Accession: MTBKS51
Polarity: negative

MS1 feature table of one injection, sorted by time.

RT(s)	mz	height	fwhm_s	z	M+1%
694	206.974	1.4e1	7	-	-
694	144.916	9.1e0	7	-	-
694	178.980	7.7e0	3	-	-
695	195.813	2.5e1	11	-	-
695	114.932	1.8e1	5	-	-
695	153.872	8.5e0	8	-	-
695	205.848	7.1e0	3	-	-
696	136.890	1.6e1	4	-	-
696	161.858	1.4e1	5	-	-
697	102.946	2.0e1	4	-	-
697	162.838	2.6e1	7	-	-
697	272.789	1.2e1	4	-	-
697	205.844	8.1e0	3	-	-
698	172.838	1.7e1	4	-	-
698	143.991	5.1e0	3	-	-
698	157.870	4.1e0	4	-	-
699	137.008	3.3e1	21	-	-
699	112.986	1.1e1	4	-	-
699	170.834	2.0e1	9	-	-
699	179.842	6.8e0	7	-	-
699	176.830	4.1e0	6	-	-
700	125.928	1.6e1	9	-	-
700	216.854	1.0e1	4	-	-
700	272.794	7.1e0	5	-	-
700	129.937	3.0e0	3	-	-
700	125.875	3.2e1	12	-	-
700	144.926	1.1e1	2	-	-
700	135.898	9.1e0	6	-	-
701	134.987	9.1e0	3	-	-
701	653.363	9.1e0	8	-	-
701	162.979	8.1e0	7	-	-
701	102.948	2.4e1	10	-	-
701	117.924	2.3e1	2	-	-
701	173.872	1.1e1	13	-	-
702	101.932	1.0e1	4	-	-
702	197.811	3.3e1	12	-	-
702	103.919	6.4e0	4	-	-
702	122.892	5.1e0	2	-	-
702	187.851	4.1e0	3	-	-
704	168.836	1.3e1	5	-	-
704	157.865	4.1e0	6	-	-
705	162.841	2.3e1	14	-	-
705	172.832	1.8e1	6	-	-
705	218.864	7.1e0	4	-	-
706	125.932	1.5e1	7	-	-
706	146.944	1.0e1	7	-	-
706	164.844	9.5e0	7	-	-
706	118.996	8.1e0	4	-	-
706	653.372	6.1e0	4	-	-
706	183.014	1.0e1	4	-	-
706	134.984	6.1e0	3	-	-
707	225.795	5.1e0	5	-	-
707	134.895	3.0e1	9	-	-
707	197.806	2.8e1	6	-	-
707	136.892	1.6e1	4	-	-
707	162.986	1.0e1	8	-	-
708	265.149	4.1e1	12	-	-
709	143.870	5.1e0	5	-	-
709	270.774	4.1e0	4	-	-
709	125.875	3.0e1	10	-	-
709	112.986	1.0e1	3	-	-
709	216.853	9.1e0	3	-	-
709	129.871	7.1e0	6	-	-
710	205.839	7.1e0	3	-	-
711	100.933	3.7e1	25	-	-
711	135.898	6.1e0	6	-	-
711	101.924	5.1e0	6	-	-
711	153.872	8.1e0	5	-	-
712	485.279	1.6e1	5	-	-
712	176.836	5.1e0	3	-	-
712	170.833	2.3e1	4	-	-
712	195.809	2.0e1	5	-	-
713	159.869	1.0e1	11	-	-
713	177.846	6.1e0	4	-	-
713	136.893	1.2e1	8	-	-
713	325.173	6.4e0	7	-	-
714	405.272	2.0e1	6	-	-
714	127.867	1.7e1	6	-	-
714	112.981	8.3e0	5	-	-
714	160.842	2.4e1	8	-	-
714	168.840	1.3e1	4	-	-
714	146.936	1.1e1	2	-	-
715	100.930	2.6e1	4	-	-
715	199.803	1.4e1	4	-	-
715	122.895	7.1e0	6	-	-
715	173.877	1.1e1	2	-	-
716	162.982	1.3e1	6	-	-
716	118.016	4.1e0	4	-	-
716	311.170	1.5e1	4	-	-
717	265.149	2.6e1	4	-	-
718	170.838	1.4e1	3	-	-
718	129.870	6.1e0	5	-	-
719	199.813	2.0e1	4	-	-
719	136.889	1.4e1	4	-	-
719	205.849	7.6e0	5	-	-
719	178.977	7.1e0	11	-	-
719	405.259	2.2e1	5	-	-
719	118.994	9.1e0	5	-	-
719	103.921	7.1e0	11	-	-
720	125.932	1.8e1	4	-	-
